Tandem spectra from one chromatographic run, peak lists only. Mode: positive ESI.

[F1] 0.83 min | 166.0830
m/e,Abund
107.049,3
120.056,5
120.081,45
121.084,10
125.989,6
149.087,7
162.014,6
166.086,100

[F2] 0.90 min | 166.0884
m/e,Abund
88.952,4
107.005,4
120.081,70
121.080,6
124.090,5
125.966,4
131.071,4
149.082,4
151.096,4
162.007,4
166.086,100

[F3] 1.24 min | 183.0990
m/e,Abund
98.956,6
99.982,14
113.967,13
119.083,12
125.021,16
125.062,16
131.977,13
141.962,8
154.997,12
159.971,100
161.969,16
165.086,12
167.030,12
169.212,5
170.057,8
177.951,4
177.992,12
183.097,87

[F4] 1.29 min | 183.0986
m/e,Abund
88.932,4
97.969,4
98.973,10
123.084,9
159.969,24
177.990,9
183.101,100

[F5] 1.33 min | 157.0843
m/e,Abund
106.991,14
157.084,100

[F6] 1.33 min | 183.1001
m/e,Abund
97.968,8
131.977,11
138.136,2
154.999,12
159.970,14
165.089,13
177.975,10
183.099,100

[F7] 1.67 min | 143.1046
m/e,Abund
84.963,10
97.063,5
97.102,16
98.060,10
98.107,16
107.084,12
125.096,52
143.106,100

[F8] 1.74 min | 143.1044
m/e,Abund
97.103,15
98.105,8
103.043,8
103.081,10
113.965,10
114.967,14
116.067,10
120.986,12
125.095,95
131.977,10
143.107,100

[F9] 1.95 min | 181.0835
m/e,Abund
113.966,15
125.058,8
131.980,6
141.962,9
154.089,8
162.072,8
163.075,10
165.091,13
177.984,6
181.082,100

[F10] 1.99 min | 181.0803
m/e,Abund
84.950,5
96.967,11
126.067,6
133.027,2
137.096,7
158.974,4
159.967,8
165.088,6
172.064,7
175.021,5
181.082,100

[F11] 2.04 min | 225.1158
m/e,Abund
109.095,9
135.084,14
225.112,100

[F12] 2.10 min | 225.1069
m/e,Abund
191.103,67
207.102,73
223.090,100

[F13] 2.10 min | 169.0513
m/e,Abund
95.089,7
111.045,17
137.017,3
141.057,18
150.057,2
155.116,12
169.048,100

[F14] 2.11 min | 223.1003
m/e,Abund
121.016,100
150.027,74
159.964,94
164.068,89
177.147,70
182.987,100

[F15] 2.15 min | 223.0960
m/e,Abund
95.084,5
115.071,3
117.055,4
187.101,3
207.189,4
223.094,100

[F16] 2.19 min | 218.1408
m/e,Abund
93.071,5
99.044,15
127.077,8
155.068,3
155.106,3
157.081,3
158.115,6
165.087,11
170.085,3
177.036,4
183.101,100
184.103,8
185.118,3
191.056,5
199.106,5
200.136,4
201.109,15
202.115,2
203.121,6
218.138,7

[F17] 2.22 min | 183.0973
m/e,Abund
95.047,4
97.958,3
99.042,6
109.100,5
113.963,3
123.079,5
137.093,4
155.104,15
159.964,6
165.052,10
165.090,14
166.098,3
167.105,5
176.986,6
183.101,100

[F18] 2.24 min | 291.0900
m/e,Abund
107.072,10
121.030,7
123.045,37
135.039,7
139.040,86
140.041,24
147.047,14
161.068,11
165.053,13
165.096,8
169.042,8
177.052,9
179.073,9
195.103,9
207.066,12
208.069,8
217.084,7
223.104,11
239.138,7
246.062,7
274.141,9
291.087,100

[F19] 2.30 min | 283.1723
m/e,Abund
90.960,6
107.072,28
121.067,24
133.086,27
145.100,11
161.080,17
170.053,5
177.107,18
195.131,31
209.189,18
229.136,21
239.135,17
249.106,17
267.080,14
275.077,29
283.169,100

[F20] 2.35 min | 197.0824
m/e,Abund
107.092,8
125.058,20
151.038,23
168.109,18
179.074,9
179.128,6
180.106,19
181.045,11
181.079,14
197.081,100

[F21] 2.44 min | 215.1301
m/e,Abund
95.053,26
109.101,23
125.058,19
176.984,17
181.086,61
181.115,7
196.093,14
197.075,16
199.096,56
199.136,18
215.131,100

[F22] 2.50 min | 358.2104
m/e,Abund
133.083,23
213.107,8
233.080,6
235.115,7
237.210,12
255.093,9
262.888,7
288.086,9
288.930,10
289.140,9
293.057,7
297.123,6
297.151,7
313.185,8
315.035,11
323.170,13
332.065,6
338.760,10
341.177,100
342.183,16
343.185,11
358.208,49

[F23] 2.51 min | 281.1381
m/e,Abund
99.042,52
103.037,85
167.104,56
175.080,61
177.136,63
181.093,48
187.107,26
191.106,100
213.018,59
235.096,60
251.091,38
253.104,52
263.082,39
263.226,48
264.129,67
279.114,61
279.336,16

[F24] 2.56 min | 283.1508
m/e,Abund
84.048,9
105.068,6
109.067,8
121.101,9
161.134,8
166.058,8
191.068,6
209.113,10
211.111,6
212.022,7
219.055,7
225.017,5
229.128,6
235.084,2
235.112,5
237.107,6
249.136,10
264.244,7
265.106,5
265.149,9
281.140,7
283.153,100

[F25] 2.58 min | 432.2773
m/e,Abund
133.088,46
134.094,13
151.038,17
177.110,20
195.140,17
209.087,28
219.094,11
223.156,21
228.080,16
236.173,10
247.100,12
303.088,100
327.127,10
371.219,18
373.123,12
415.254,95
416.259,27
417.256,15
430.241,16

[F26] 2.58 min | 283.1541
m/e,Abund
85.062,6
129.054,5
134.092,4
183.096,3
209.186,5
228.934,4
229.019,4
235.092,3
237.035,5
249.146,3
265.137,2
265.170,4
266.144,4
267.149,6
267.178,5
273.033,6
281.138,9
283.151,100

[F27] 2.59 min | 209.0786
m/e,Abund
130.084,18
143.994,10
169.121,11
173.049,12
173.091,8
179.071,16
182.047,8
186.969,17
191.122,10
209.081,100

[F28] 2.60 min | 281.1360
m/e,Abund
159.054,8
163.033,6
168.052,8
185.045,6
190.092,5
239.024,5
263.131,9
279.128,7
281.133,100

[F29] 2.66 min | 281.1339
m/e,Abund
99.045,100
152.070,32
167.079,46
177.111,44
183.102,63
198.076,81
201.126,62
203.121,42
209.079,64
223.078,40
247.028,44
251.125,48
253.921,54
257.028,52
263.123,38
265.156,64

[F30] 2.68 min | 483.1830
m/e,Abund
135.118,8
168.052,6
179.033,8
196.994,7
223.032,7
239.980,6
241.043,7
245.087,6
252.127,6
264.129,6
269.133,9
281.134,6
283.153,13
299.060,6
319.098,10
323.142,6
333.142,12
351.136,10
449.254,7
464.237,9
467.132,6
483.188,100

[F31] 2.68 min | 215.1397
m/e,Abund
95.081,8
111.082,13
133.073,9
155.106,8
162.104,6
163.015,8
175.097,9
196.110,9
198.110,9
215.142,100

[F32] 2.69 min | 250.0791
m/e,Abund
95.083,50
107.048,51
115.078,50
134.983,17
140.046,36
155.033,82
159.037,49
161.097,71
173.097,67
175.115,80
180.069,50
182.994,100
191.063,51
221.097,39
232.022,43
234.108,72
237.032,32
240.064,42
248.175,38

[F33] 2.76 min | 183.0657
m/e,Abund
95.048,8
97.972,9
98.982,16
113.960,6
123.048,16
155.071,19
156.050,7
159.966,10
183.067,100

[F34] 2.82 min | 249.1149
m/e,Abund
98.067,33
143.105,30
157.062,63
159.082,86
160.086,35
170.071,22
181.083,40
187.075,100
191.058,25
191.107,30
199.084,30
205.085,41
207.147,40
208.068,26
213.119,10
217.089,46
230.157,51
231.137,35

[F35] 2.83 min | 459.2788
m/e,Abund
131.074,15
133.087,54
137.136,14
175.100,26
177.113,41
179.042,18
194.023,14
213.043,16
221.129,13
227.166,17
233.035,23
233.068,21
266.165,14
271.054,18
283.185,16
287.144,13
327.213,19
329.085,17
348.182,14
356.918,13
425.260,13
459.275,100

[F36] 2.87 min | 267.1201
m/e,Abund
100.089,3
131.083,3
135.068,3
157.068,4
159.079,8
161.090,3
166.090,3
170.072,4
185.116,4
186.061,3
186.084,3
199.084,3
204.078,6
209.045,3
222.093,3
223.091,3
231.104,5
237.113,4
249.112,100
250.115,21
250.157,3
267.118,4

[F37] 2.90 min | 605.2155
m/e,Abund
161.059,15
202.064,18
220.968,16
233.059,17
249.009,18
273.099,13
281.128,13
307.111,15
309.167,23
317.108,13
323.129,16
327.100,16
333.190,13
335.147,15
339.193,14
403.184,13
404.154,19
415.092,18
509.147,17
523.135,20
603.184,13
605.211,100

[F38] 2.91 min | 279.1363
m/e,Abund
91.053,59
99.053,59
107.007,51
118.078,100
161.051,65
169.105,62
171.080,54
179.057,69
197.053,54
199.075,96
203.135,59
208.054,71
209.154,72
215.100,56
218.093,73
221.117,55
237.095,54
243.070,80
244.169,75
262.113,59
263.086,78
271.056,54

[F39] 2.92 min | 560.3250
m/e,Abund
149.095,9
181.047,100
183.044,9
199.090,18
239.147,7
255.036,10
267.163,10
273.081,11
281.151,12
287.161,11
299.144,11
309.020,8
313.138,11
314.119,7
320.009,8
321.125,8
326.098,7
343.101,8
343.122,13
392.165,10
455.039,11
560.328,47

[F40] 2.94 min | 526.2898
m/e,Abund
85.030,8
124.044,6
151.038,20
165.088,7
171.073,7
181.049,67
185.077,23
186.071,7
186.092,5
199.057,15
219.100,9
224.091,5
266.150,7
267.160,17
281.139,16
283.153,19
295.157,6
301.125,8
313.090,9
315.159,6
343.110,14
526.292,100

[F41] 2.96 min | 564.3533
m/e,Abund
89.063,8
133.082,7
177.108,16
225.122,10
239.087,6
252.127,8
265.108,12
267.150,15
291.123,9
307.160,9
320.121,10
323.107,6
323.149,22
324.146,13
325.121,9
337.105,6
351.102,6
352.083,6
372.121,6
547.335,40
548.324,7
564.359,100

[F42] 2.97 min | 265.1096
m/e,Abund
95.047,17
99.044,26
101.057,26
109.063,10
121.100,12
151.117,12
153.090,11
169.077,15
172.987,10
177.093,18
181.074,11
187.074,10
189.128,16
193.083,12
215.003,11
220.116,13
223.132,13
227.066,15
231.109,12
231.134,13
239.124,12
249.116,100

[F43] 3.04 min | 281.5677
m/e,Abund
99.046,10
121.104,24
122.039,17
153.095,19
181.049,100
182.055,23
183.066,20
183.101,18
203.057,17
207.099,12
227.110,12
227.134,24
242.885,11
245.160,38
255.050,6
258.043,12
263.094,17
263.132,23
264.155,12
265.113,12
265.141,46
278.021,12

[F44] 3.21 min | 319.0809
m/e,Abund
99.039,19
123.081,29
145.079,21
147.047,39
151.084,24
155.180,20
165.056,22
167.034,100
183.101,20
223.125,23
229.086,19
239.129,23
261.185,20
277.151,30
283.150,80
284.167,19
285.161,20
300.183,23
301.203,22
312.076,21
317.089,23
319.078,93

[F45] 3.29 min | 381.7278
m/e,Abund
113.058,22
132.990,15
133.084,100
144.079,22
149.062,16
167.070,41
167.105,17
176.137,21
195.097,21
221.152,31
233.073,15
233.159,20
263.156,19
283.181,25
305.152,16
342.055,19
350.010,15
365.182,24
366.194,17
373.216,18
375.194,23
380.182,17

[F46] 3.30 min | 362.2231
m/e,Abund
89.057,38
109.067,21
133.086,100
137.055,21
151.097,18
167.069,51
177.110,35
178.116,21
189.170,23
191.137,28
195.068,16
195.114,20
205.099,17
213.154,22
221.145,18
280.155,17
291.205,18
311.196,23
327.200,16
343.154,23
344.074,22
345.152,25

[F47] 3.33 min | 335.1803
m/e,Abund
89.057,60
96.052,36
97.065,49
121.102,38
137.055,49
150.101,47
159.124,49
161.058,54
162.066,46
187.062,45
198.092,63
212.171,71
248.088,37
275.148,40
278.189,60
281.148,47
283.156,39
289.108,53
292.024,33
300.157,100
319.215,39
333.174,92

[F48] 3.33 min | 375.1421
m/e,Abund
125.023,21
131.052,24
137.059,100
157.083,22
165.094,40
185.047,25
189.119,22
199.127,24
233.081,23
245.091,24
255.075,33
259.109,24
271.207,31
285.140,30
309.004,24
323.196,27
339.174,24
355.166,23
357.095,32
357.145,31
362.194,29
375.144,81

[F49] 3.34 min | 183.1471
m/e,Abund
109.064,12
109.104,8
123.047,19
125.057,7
127.074,12
141.958,14
149.009,15
156.140,90
157.140,27
159.967,22
165.104,8
165.134,10
167.106,6
177.972,9
181.086,8
183.149,100

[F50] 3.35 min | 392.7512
m/e,Abund
89.058,100
93.035,25
102.070,59
133.085,85
137.059,40
149.062,21
165.095,27
177.110,84
178.118,24
179.115,22
195.067,23
195.120,43
233.191,21
237.114,34
239.143,24
249.158,29
277.104,21
280.168,21
287.176,28
308.077,22
361.152,21
391.213,67

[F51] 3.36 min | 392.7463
m/e,Abund
89.060,100
133.086,68
155.097,20
167.067,21
177.108,94
181.052,19
193.085,32
195.068,23
195.099,29
196.074,18
199.118,23
202.107,20
205.133,22
211.098,25
219.101,19
221.136,22
227.170,19
265.151,22
279.164,24
327.208,22
391.171,30
391.208,26

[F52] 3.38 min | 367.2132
m/e,Abund
111.080,7
121.068,5
176.138,6
207.133,6
232.148,5
239.074,9
249.156,8
279.154,10
290.094,6
293.165,5
297.183,6
300.005,6
307.097,7
307.182,5
308.147,5
309.142,5
325.138,5
331.187,8
349.199,17
350.210,9
365.191,25
367.208,100

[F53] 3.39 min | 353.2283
m/e,Abund
143.084,10
153.091,9
165.098,8
173.080,9
189.087,11
190.094,6
201.054,10
240.138,7
268.150,7
288.201,7
293.179,15
295.152,9
318.157,8
333.136,6
333.156,6
333.214,7
334.169,8
335.207,10
340.982,9
351.186,27
351.217,46
353.228,100

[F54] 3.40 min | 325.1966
m/e,Abund
99.047,44
111.046,34
111.077,38
119.081,34
123.080,34
133.099,51
139.004,35
147.114,66
165.126,46
187.109,44
193.121,54
193.141,52
203.156,46
211.133,39
221.161,34
236.157,35
273.183,61
279.107,31
281.209,41
303.294,49
309.230,41
323.182,100

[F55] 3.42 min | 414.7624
m/e,Abund
89.057,76
133.086,40
152.075,16
161.119,15
167.073,16
177.114,100
190.094,18
191.096,21
195.130,24
211.096,16
221.135,41
227.150,16
237.107,21
239.151,20
281.109,21
288.077,17
309.185,36
323.170,18
323.241,17
327.215,27
349.181,33
363.186,20

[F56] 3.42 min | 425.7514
m/e,Abund
89.062,35
125.092,15
133.085,100
159.116,20
162.089,16
165.090,17
177.115,25
181.049,16
209.084,16
219.085,22
249.151,15
252.123,15
283.167,19
306.157,16
307.152,19
331.214,16
367.205,17
381.152,15
417.242,39
423.224,32
424.207,25
424.236,20

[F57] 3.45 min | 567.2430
m/e,Abund
127.043,18
127.077,7
133.086,9
153.061,8
172.025,7
181.050,100
182.052,32
183.054,8
189.134,9
190.132,9
199.053,10
205.083,9
207.138,20
245.028,7
294.147,7
325.089,8
343.101,39
344.109,7
362.124,7
364.182,8
496.303,8
565.300,11

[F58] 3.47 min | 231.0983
m/e,Abund
143.105,10
216.138,7
225.109,9
231.101,100

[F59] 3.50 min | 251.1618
m/e,Abund
157.101,8
165.107,12
166.089,9
171.114,6
193.087,11
207.069,8
211.089,12
217.119,7
233.157,15
251.160,100

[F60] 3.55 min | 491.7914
m/e,Abund
89.060,31
109.064,8
133.084,100
177.113,88
181.055,10
184.064,8
188.104,8
203.065,11
221.135,28
232.128,12
239.154,14
252.165,11
263.059,8
265.164,11
277.109,8
283.180,13
333.134,10
353.215,10
356.179,11
455.094,8
483.279,28
491.793,19

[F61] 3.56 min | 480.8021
m/e,Abund
89.061,47
99.045,14
105.061,16
117.098,16
131.073,18
133.085,100
175.098,25
177.114,98
191.070,27
210.114,15
221.139,46
223.152,14
239.150,41
243.155,14
283.177,26
293.137,15
309.123,13
328.204,18
341.153,16
383.246,14
472.290,17
479.186,13

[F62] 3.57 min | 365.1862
m/e,Abund
99.083,46
145.098,48
157.100,79
163.120,78
166.099,38
167.079,55
181.053,52
181.190,53
183.112,39
197.138,50
233.126,55
251.131,80
279.148,46
309.172,93
321.170,40
331.147,40
335.129,51
346.183,38
346.225,40
347.181,63
349.204,68
363.180,100

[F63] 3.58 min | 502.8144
m/e,Abund
89.060,37
133.086,100
134.091,9
177.114,44
188.104,8
195.123,8
221.140,26
225.155,7
243.154,8
265.044,4
269.137,7
276.114,5
283.176,14
284.181,9
287.189,4
327.197,5
328.204,6
347.161,5
371.241,5
397.240,4
485.296,6
501.226,4

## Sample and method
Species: Homo sapiens
MS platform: maXis
Preparation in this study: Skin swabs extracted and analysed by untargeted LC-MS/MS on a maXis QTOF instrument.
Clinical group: healthy
Material: skin swab
Dataset: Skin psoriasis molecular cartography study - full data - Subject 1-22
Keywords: Skin, Psoriasis
